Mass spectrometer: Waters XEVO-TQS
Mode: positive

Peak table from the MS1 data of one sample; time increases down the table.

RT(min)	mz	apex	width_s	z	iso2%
9.30	697.973	5.5e7	6	-	-
9.30	699.830	5.2e7	6	-	-
9.30	699.702	5.0e7	6	-	-
9.30	697.461	4.9e7	6	-	-
9.30	698.037	4.3e7	6	-	-
9.33	267.908	3.7e7	8	-	-
9.33	265.859	3.5e7	8	-	-
9.33	265.667	3.2e7	8	-	-
9.33	268.100	3.1e7	8	-	-
9.33	265.539	2.8e7	10	-	-
9.33	265.603	2.6e7	10	-	-
9.33	266.179	2.2e7	10	-	-
9.36	167.115	1.0e8	8	-	-
9.36	166.730	1.0e8	8	-	-
9.36	166.666	9.9e7	8	-	-
9.36	166.923	9.8e7	8	-	-
9.36	167.179	9.3e7	8	-	-
9.36	125.552	9.3e7	8	-	-
9.36	167.243	8.8e7	8	-	-
9.36	166.602	8.7e7	8	-	-
9.36	166.538	7.5e7	8	-	-
9.36	139.001	4.3e7	6	-	-
9.36	267.716	4.0e7	10	-	-
9.36	267.588	3.9e7	8	-	-
9.36	267.972	3.8e7	8	-	-
9.36	267.524	3.8e7	8	-	-
9.36	265.987	3.7e7	10	-	-
9.36	141.819	3.6e7	8	-	-
9.36	265.795	3.6e7	10	-	-
9.36	267.652	3.6e7	8	-	-
9.36	182.740	3.6e7	10	-	-
9.36	267.780	3.6e7	8	-	-
9.36	267.844	3.6e7	10	-	-
9.36	268.036	3.6e7	8	-	-
9.36	142.139	3.5e7	8	-	-
9.36	141.947	3.3e7	8	-	-
9.36	265.731	3.1e7	10	-	-
9.36	266.051	3.1e7	10	-	-
9.36	266.115	2.9e7	10	-	-
9.36	267.460	2.8e7	10	-	-
9.36	267.396	2.8e7	8	-	-
9.36	265.475	2.7e7	10	-	-
9.36	268.164	2.7e7	8	-	-
9.40	182.932	4.5e7	8	-	-
9.40	113.961	1.7e7	6	-	-
9.40	155.075	1.6e7	8	-	-
9.40	114.153	1.6e7	6	-	-
9.40	114.089	1.5e7	6	-	-
9.40	113.833	1.5e7	6	-	-
9.40	113.705	1.5e7	6	-	-
9.40	113.897	1.3e7	6	-	-
9.40	114.025	1.3e7	6	-	-
9.40	114.217	1.2e7	6	-	-
9.47	100.384	6.4e6	10	-	-
9.50	235.955	2.7e7	10	-	-
9.50	235.699	2.5e7	10	-	-
9.50	235.891	2.5e7	10	-	-
9.50	235.635	2.3e7	10	-	-
9.50	236.019	2.3e7	10	-	-
9.50	233.842	2.3e7	10	-	-
9.50	233.649	2.0e7	10	-	-
9.50	235.507	2.0e7	8	-	-
9.50	236.147	2.0e7	10	-	-
9.50	233.457	1.8e7	8	-	-
9.50	233.393	1.5e7	8	-	-
9.50	237.684	7.6e6	8	-	-
9.50	236.339	6.1e6	8	-	-
9.50	237.812	6.1e6	8	-	-
9.50	237.940	5.1e6	10	-	-
9.50	224.300	4.9e6	14	-	-
9.50	237.748	4.7e6	8	-	-
9.50	222.059	4.3e6	27	-	-
9.50	237.556	4.3e6	8	-	-
9.50	223.788	3.9e6	16	-	-
9.50	222.123	3.9e6	27	-	-
9.50	238.196	3.7e6	8	-	-
9.50	221.034	3.6e6	22	-	-
9.50	237.492	3.6e6	8	-	-
9.50	233.329	3.4e6	8	-	-
9.50	220.970	3.3e6	12	-	-
9.50	237.364	2.9e6	8	-	-
9.50	181.780	2.6e6	18	-	-
9.53	177.745	4.4e6	12	-	-
9.53	223.724	4.2e6	18	-	-
9.57	235.122	2.7e6	12	-	-
9.57	133.878	2.5e6	16	-	-
9.64	121.774	2.7e6	20	-	-
9.64	224.492	2.1e6	14	-	-
9.67	127.794	7.0e6	16	-	-
9.67	111.399	5.5e6	14	-	-
9.67	111.783	3.8e6	10	-	-
9.67	194.459	3.5e6	10	-	-
9.67	178.770	2.0e6	16	-	-
9.70	111.207	6.8e6	8	-	-
9.70	111.911	4.1e6	10	-	-
9.70	112.040	4.0e6	10	-	-
9.70	112.744	3.5e6	22	-	-
9.70	223.084	3.0e6	10	-	-
9.70	122.030	2.9e6	20	-	-
9.70	293.393	2.6e6	14	-	-
9.70	167.307	2.4e6	16	-	-
9.70	121.710	2.4e6	14	-	-
9.70	156.036	2.4e6	12	-	-
9.70	121.838	2.0e6	12	-	-
9.70	198.942	1.8e6	16	-	-
9.74	110.951	8.0e6	14	-	-
9.74	142.075	3.7e6	12	-	-
9.74	223.852	3.4e6	22	-	-
9.74	141.947	3.3e6	10	-	-
9.74	141.883	2.9e6	12	-	-
9.74	98.975	2.5e6	8	-	-
9.74	97.822	2.5e6	10	-	-
9.74	85.333	2.3e6	12	-	-
9.74	69.771	2.1e6	10	-	-
9.74	124.272	2.1e6	12	-	-
9.77	131.188	3.4e7	12	-	-
9.77	130.996	3.4e7	14	-	-
9.77	131.124	3.4e7	14	-	-
9.77	130.868	3.3e7	18	-	-
9.77	131.252	3.2e7	14	-	-
9.77	131.060	3.1e7	14	-	-
9.77	130.932	3.1e7	16	-	-
9.77	131.316	3.0e7	10	-	-
9.77	130.740	2.8e7	14	-	-
9.77	130.676	2.5e7	18	-	-
9.77	130.612	2.3e7	16	-	-
9.77	139.770	5.3e6	16	-	-
9.77	140.218	5.1e6	12	-	-
9.77	139.834	4.3e6	14	-	-
9.77	140.282	4.0e6	12	-	-
9.77	99.295	2.0e6	8	-	-
9.81	130.804	2.7e7	16	-	-
9.81	130.548	1.2e7	20	-	-
9.81	126.065	7.4e6	10	-	-
9.81	126.129	6.8e6	10	-	-
9.81	86.871	6.6e6	18	-	-
9.81	125.616	6.6e6	14	-	-
9.81	125.937	6.2e6	12	-	-
9.81	130.484	6.0e6	10	-	-
9.81	112.168	3.5e6	16	-	-
9.81	139.898	2.5e6	16	-	-
9.81	82.708	2.2e6	18	-	-
9.81	158.277	1.8e6	18	-	-
9.84	111.143	9.2e6	8	-	-
9.84	111.271	9.0e6	8	-	-
9.84	111.015	8.9e6	16	-	-
9.84	110.887	8.5e6	8	-	-
9.84	188.504	2.6e6	14	-	-
9.84	126.833	2.0e6	12	-	-
9.84	84.565	1.9e6	16	-	-
9.87	188.952	5.4e6	27	-	-
